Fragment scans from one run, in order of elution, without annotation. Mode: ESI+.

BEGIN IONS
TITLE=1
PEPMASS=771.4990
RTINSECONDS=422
771.489 999
687.006 11
325.125 10
END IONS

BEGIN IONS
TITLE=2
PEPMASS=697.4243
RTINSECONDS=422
424.895 999
END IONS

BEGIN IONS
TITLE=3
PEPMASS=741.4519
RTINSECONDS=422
741.442 999
683.435 18
END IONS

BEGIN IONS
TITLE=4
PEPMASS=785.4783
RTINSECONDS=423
785.467 999
785.371 26
END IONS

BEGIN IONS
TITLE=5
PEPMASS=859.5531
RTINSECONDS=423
859.541 999
633.194 11
226.952 11
155.070 11
87.045 12
END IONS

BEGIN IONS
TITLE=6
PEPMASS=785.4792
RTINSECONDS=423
782.516 580
727.452 571
672.685 561
199.102 599
155.068 847
115.036 999
END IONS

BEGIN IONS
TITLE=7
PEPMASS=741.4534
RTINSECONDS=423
738.516 737
676.381 999
END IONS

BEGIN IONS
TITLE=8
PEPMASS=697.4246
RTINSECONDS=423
639.403 999
460.776 770
346.918 810
END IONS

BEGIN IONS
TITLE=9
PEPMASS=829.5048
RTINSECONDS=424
829.493 999
763.416 25
173.077 27
155.073 26
END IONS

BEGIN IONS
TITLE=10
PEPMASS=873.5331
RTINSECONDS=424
873.521 999
831.499 54
226.949 53
155.071 56
END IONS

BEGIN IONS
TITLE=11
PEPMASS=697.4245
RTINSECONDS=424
697.414 999
640.410 9
639.409 14
103.038 6
END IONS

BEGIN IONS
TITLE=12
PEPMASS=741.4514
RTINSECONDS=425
684.429 619
683.422 999
628.996 659
292.231 859
END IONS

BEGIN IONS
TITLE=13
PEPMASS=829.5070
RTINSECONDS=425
829.495 999
827.357 40
763.421 95
758.416 38
653.455 47
END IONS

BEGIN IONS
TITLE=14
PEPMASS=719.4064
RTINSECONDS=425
719.396 999
673.364 25
291.237 67
248.210 40
247.209 35
209.120 25
147.067 32
133.086 70
103.038 127
END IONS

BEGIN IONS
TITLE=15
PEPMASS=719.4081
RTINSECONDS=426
291.230 890
247.219 999
235.134 663
133.086 869
131.071 727
103.038 717
85.101 923
END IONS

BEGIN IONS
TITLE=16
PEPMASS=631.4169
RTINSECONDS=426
518.116 192
355.205 247
291.227 217
273.216 284
248.209 260
175.096 220
131.065 177
103.037 999
87.045 284
71.085 226
END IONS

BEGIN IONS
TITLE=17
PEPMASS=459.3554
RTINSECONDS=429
166.095 116
165.091 999
137.095 48
END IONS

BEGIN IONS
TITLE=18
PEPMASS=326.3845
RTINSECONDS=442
225.010 106
187.224 155
186.220 999
80.947 98
END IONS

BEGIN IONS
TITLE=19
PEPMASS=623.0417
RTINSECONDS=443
559.015 43
558.019 327
541.010 128
540.008 999
478.988 52
477.990 288
475.994 189
455.987 199
415.969 92
413.977 114
393.971 200
391.971 47
373.962 77
353.957 67
351.958 48
331.955 104
309.950 41
289.943 62
125.991 46
END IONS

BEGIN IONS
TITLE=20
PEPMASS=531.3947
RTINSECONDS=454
283.120 999
END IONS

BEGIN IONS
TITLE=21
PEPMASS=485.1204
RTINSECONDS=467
321.275 999
278.895 682
END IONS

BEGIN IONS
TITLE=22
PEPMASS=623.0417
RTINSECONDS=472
558.017 346
541.008 55
540.006 999
477.989 389
475.992 240
457.980 75
455.988 202
416.955 48
415.971 104
413.975 122
393.972 192
373.962 49
351.959 70
331.951 75
END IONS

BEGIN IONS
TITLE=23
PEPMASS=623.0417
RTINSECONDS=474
558.016 367
541.012 127
540.005 999
477.990 374
475.993 197
455.984 171
415.974 141
413.975 121
395.965 58
393.967 151
353.957 75
352.947 59
351.956 92
349.966 46
331.957 109
290.928 56
END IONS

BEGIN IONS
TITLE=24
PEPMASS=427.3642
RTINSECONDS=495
262.874 53
231.140 57
220.140 67
219.137 84
217.121 81
205.124 111
191.106 235
177.090 67
176.083 59
175.111 112
173.095 74
166.094 136
165.090 999
164.117 62
153.091 66
151.075 58
149.096 126
137.095 130
135.117 90
125.059 67
81.069 70
69.071 77
END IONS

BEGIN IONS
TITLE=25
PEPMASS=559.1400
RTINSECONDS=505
357.067 828
356.068 567
301.210 612
301.055 936
300.071 927
285.017 999
227.040 621
158.966 648
128.951 783
98.975 540
END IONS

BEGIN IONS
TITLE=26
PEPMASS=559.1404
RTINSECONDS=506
357.070 556
301.058 487
280.255 381
225.063 999
224.059 606
223.062 381
184.891 512
90.978 393
END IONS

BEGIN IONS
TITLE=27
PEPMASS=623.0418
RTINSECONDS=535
559.023 78
558.018 360
541.013 94
540.006 999
477.990 378
475.992 134
457.984 72
455.988 189
415.979 59
413.977 201
393.967 218
373.965 45
353.965 48
351.959 87
331.950 103
291.940 41
END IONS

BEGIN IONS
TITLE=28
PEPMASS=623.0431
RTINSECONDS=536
558.018 339
541.008 91
540.005 999
478.991 57
477.988 400
475.995 182
457.987 74
455.986 213
415.974 126
413.978 126
393.971 187
391.973 53
352.943 45
351.962 83
331.963 86
291.938 57
289.943 69
END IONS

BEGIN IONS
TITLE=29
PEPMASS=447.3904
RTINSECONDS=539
445.283 50
189.086 49
184.886 58
167.057 75
166.094 107
165.090 999
163.106 43
137.100 112
109.102 77
96.089 49
END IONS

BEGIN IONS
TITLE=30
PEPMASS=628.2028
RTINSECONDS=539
371.099 153
359.028 241
357.064 248
356.071 169
355.069 999
341.014 65
301.059 171
299.062 417
297.084 170
287.010 89
286.009 73
285.010 185
284.820 62
281.050 200
267.004 90
225.041 121
223.065 249
209.016 79
73.047 133
END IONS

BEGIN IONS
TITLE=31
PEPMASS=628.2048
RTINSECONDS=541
625.048 66
430.089 103
371.098 230
360.030 81
359.023 186
357.072 311
356.071 418
355.070 999
300.066 64
299.061 423
286.012 118
285.008 525
281.049 174
267.003 70
223.065 365
208.029 88
207.198 67
197.092 64
END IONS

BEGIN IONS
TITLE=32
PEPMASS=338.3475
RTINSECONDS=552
296.331 147
163.149 177
149.132 292
139.111 142
135.116 509
128.107 155
125.095 250
121.100 507
114.091 348
111.116 198
111.080 360
109.100 325
107.085 597
100.076 380
97.101 771
97.064 519
95.085 639
93.070 559
91.054 141
86.060 210
85.101 145
83.085 999
81.070 518
79.054 290
72.081 116
71.086 171
69.070 669
67.054 199
END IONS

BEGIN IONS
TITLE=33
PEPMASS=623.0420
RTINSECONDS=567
559.013 43
558.018 336
541.013 160
540.005 999
477.990 485
475.993 226
455.990 195
415.976 116
413.975 202
411.978 45
395.964 70
393.969 153
373.961 64
371.974 58
353.949 55
351.958 107
349.964 49
331.953 88
329.959 51
291.940 52
290.925 45
289.949 68
270.980 54
END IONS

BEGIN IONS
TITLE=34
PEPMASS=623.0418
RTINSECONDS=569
559.020 67
558.017 264
541.005 99
540.006 999
477.991 353
475.993 169
457.981 43
455.990 165
415.971 129
413.975 111
393.971 120
351.965 67
331.951 93
289.945 94
247.931 47
END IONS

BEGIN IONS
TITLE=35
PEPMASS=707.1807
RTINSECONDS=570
703.544 378
373.103 355
360.031 349
359.025 591
358.074 514
357.064 786
356.067 591
355.067 999
343.014 514
342.029 355
301.062 467
299.058 680
297.081 402
287.010 638
286.011 408
282.050 591
225.065 420
224.064 520
223.063 343
139.078 402
END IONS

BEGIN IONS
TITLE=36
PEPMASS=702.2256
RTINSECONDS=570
445.123 104
429.083 372
373.096 227
372.105 153
371.101 788
360.030 239
359.031 165
357.065 188
356.069 699
355.069 999
343.020 119
341.020 230
302.055 110
300.066 233
299.062 286
298.080 95
297.081 190
286.009 119
285.010 227
283.054 98
281.049 113
267.001 235
226.951 95
225.043 126
223.064 588
184.885 114
167.054 98
73.046 105
END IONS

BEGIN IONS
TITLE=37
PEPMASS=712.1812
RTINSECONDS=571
710.168 387
709.168 999
708.168 77
END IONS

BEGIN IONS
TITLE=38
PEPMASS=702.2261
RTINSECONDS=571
450.264 109
446.718 115
445.110 118
441.299 142
431.086 288
430.092 173
429.091 445
380.810 106
373.084 251
372.103 224
371.105 328
359.029 412
357.069 383
356.071 312
355.068 999
352.826 137
341.019 416
303.024 144
300.060 117
299.062 416
297.082 108
285.009 430
282.046 124
281.055 304
268.012 139
267.004 111
223.063 521
82.944 133
END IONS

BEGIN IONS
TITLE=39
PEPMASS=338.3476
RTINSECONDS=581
296.327 146
156.137 162
149.131 247
135.117 475
128.107 143
125.096 207
123.117 149
121.102 415
114.092 257
111.115 146
111.081 260
109.099 160
107.085 332
100.075 549
97.101 606
97.065 387
95.086 616
93.070 498
91.053 276
86.096 126
86.059 204
83.085 999
83.050 125
81.069 576
79.054 349
71.086 215
69.069 712
67.054 208
END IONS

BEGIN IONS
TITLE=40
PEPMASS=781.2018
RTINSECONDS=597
469.347 254
432.087 290
431.091 317
407.185 281
373.099 637
372.100 406
371.100 932
359.037 375
357.077 834
356.079 495
355.070 999
342.770 375
300.062 303
299.059 312
285.005 339
281.053 285
223.062 357
190.903 299
END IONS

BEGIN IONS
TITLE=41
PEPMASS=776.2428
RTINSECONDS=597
503.102 56
446.710 65
446.118 148
445.123 129
430.082 172
429.090 347
373.099 278
372.100 156
371.101 446
367.191 96
361.033 103
360.030 105
359.028 347
358.068 103
357.075 158
356.068 462
355.070 999
341.022 110
339.138 71
300.063 171
299.062 402
297.083 205
285.011 137
281.053 154
225.042 59
223.065 441
167.057 143
149.047 102
END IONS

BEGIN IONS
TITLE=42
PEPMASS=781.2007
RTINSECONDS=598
446.121 160
431.089 268
429.086 126
416.043 111
373.099 269
372.095 190
371.099 350
361.028 137
360.026 205
359.061 111
359.028 272
358.073 172
357.068 827
356.068 455
355.070 999
302.056 107
301.058 122
300.066 98
299.064 333
298.081 229
297.081 108
284.816 111
282.050 111
281.048 122
225.058 107
223.063 428
149.043 112
123.079 98
END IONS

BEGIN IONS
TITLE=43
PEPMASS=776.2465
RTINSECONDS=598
504.115 52
447.125 63
446.122 72
445.119 101
431.088 86
430.089 101
429.090 243
415.035 59
375.078 62
373.095 110
372.107 130
371.100 394
360.030 111
359.027 193
357.070 130
356.072 237
355.070 999
341.016 74
300.057 59
299.062 383
298.079 95
297.084 162
285.008 144
281.051 156
225.043 72
223.066 174
167.055 105
149.046 72
END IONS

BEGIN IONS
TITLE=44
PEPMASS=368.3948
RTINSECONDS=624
268.980 257
135.116 426
130.121 325
123.082 371
123.039 312
116.106 464
107.085 346
102.090 999
97.098 396
95.085 358
91.058 304
88.075 848
83.084 270
74.060 616
73.052 261
69.068 443
END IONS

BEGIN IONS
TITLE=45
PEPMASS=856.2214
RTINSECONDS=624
856.211 999
447.112 108
446.125 131
445.124 158
433.087 113
432.090 121
431.080 205
430.089 215
429.089 226
374.100 197
373.100 577
372.102 335
371.104 299
361.023 283
360.025 178
359.051 129
359.023 191
358.069 165
357.068 639
356.070 505
355.067 693
301.059 125
300.054 112
299.069 161
297.085 248
287.007 127
223.062 119
167.056 103
END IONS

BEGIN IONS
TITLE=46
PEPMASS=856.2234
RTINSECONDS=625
448.114 113
447.118 314
446.130 159
434.082 115
431.091 602
430.108 150
429.089 360
374.095 316
373.097 528
372.102 230
371.101 540
361.023 205
360.033 253
359.032 422
358.066 511
357.069 905
356.070 999
355.071 721
302.059 113
301.059 242
300.065 302
299.066 217
283.045 105
282.054 228
281.050 112
239.090 191
225.046 171
223.063 205
END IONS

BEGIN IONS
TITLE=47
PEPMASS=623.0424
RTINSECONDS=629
558.017 346
541.010 163
540.005 999
477.991 452
475.995 261
457.983 43
455.988 132
415.976 121
413.980 138
395.968 52
393.974 145
353.952 76
351.961 106
349.962 57
331.956 120
291.937 63
289.941 88
287.945 43
END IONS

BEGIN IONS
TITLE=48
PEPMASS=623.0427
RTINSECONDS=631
602.018 40
558.017 445
541.001 60
540.007 999
477.990 478
475.995 200
457.988 42
455.987 139
416.974 40
415.966 71
413.979 83
395.964 54
393.972 154
353.952 40
351.962 69
331.957 83
290.925 44
289.941 71
207.982 43
123.042 43
END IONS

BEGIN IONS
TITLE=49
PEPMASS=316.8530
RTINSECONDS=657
315.181 101
273.120 73
271.879 76
263.121 62
261.071 65
260.131 61
259.135 97
253.865 103
219.011 58
212.836 53
203.107 62
191.028 81
184.889 103
181.081 66
153.939 220
151.942 84
137.924 73
135.925 198
133.930 366
132.986 81
123.081 62
116.971 102
103.010 75
90.977 182
82.945 451
80.948 999
71.088 59
64.977 216
END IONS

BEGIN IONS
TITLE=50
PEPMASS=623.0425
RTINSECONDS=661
565.268 114
558.016 366
540.009 999
477.988 592
476.007 175
455.987 109
416.974 156
415.972 163
413.973 185
393.973 181
349.128 124
331.957 137
311.949 120
223.100 103
216.921 188
209.075 144
80.948 98
END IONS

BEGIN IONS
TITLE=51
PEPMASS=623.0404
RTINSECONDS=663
623.036 999
621.418 116
560.148 98
558.022 333
541.006 190
540.008 939
501.349 101
477.983 425
475.998 258
455.991 124
447.278 120
413.980 138
393.976 246
351.169 107
332.935 129
293.142 90
289.942 112
267.125 134
251.095 90
226.118 105
216.920 335
158.964 120
140.972 104
END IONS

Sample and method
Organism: Homo sapiens
Acquired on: maXis
Preparation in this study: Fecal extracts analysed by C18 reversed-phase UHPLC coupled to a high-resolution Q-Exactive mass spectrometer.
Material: feces
Clinical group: Crohn's disease
Project: IBD Severity Part 2 Human Samples
MassIVE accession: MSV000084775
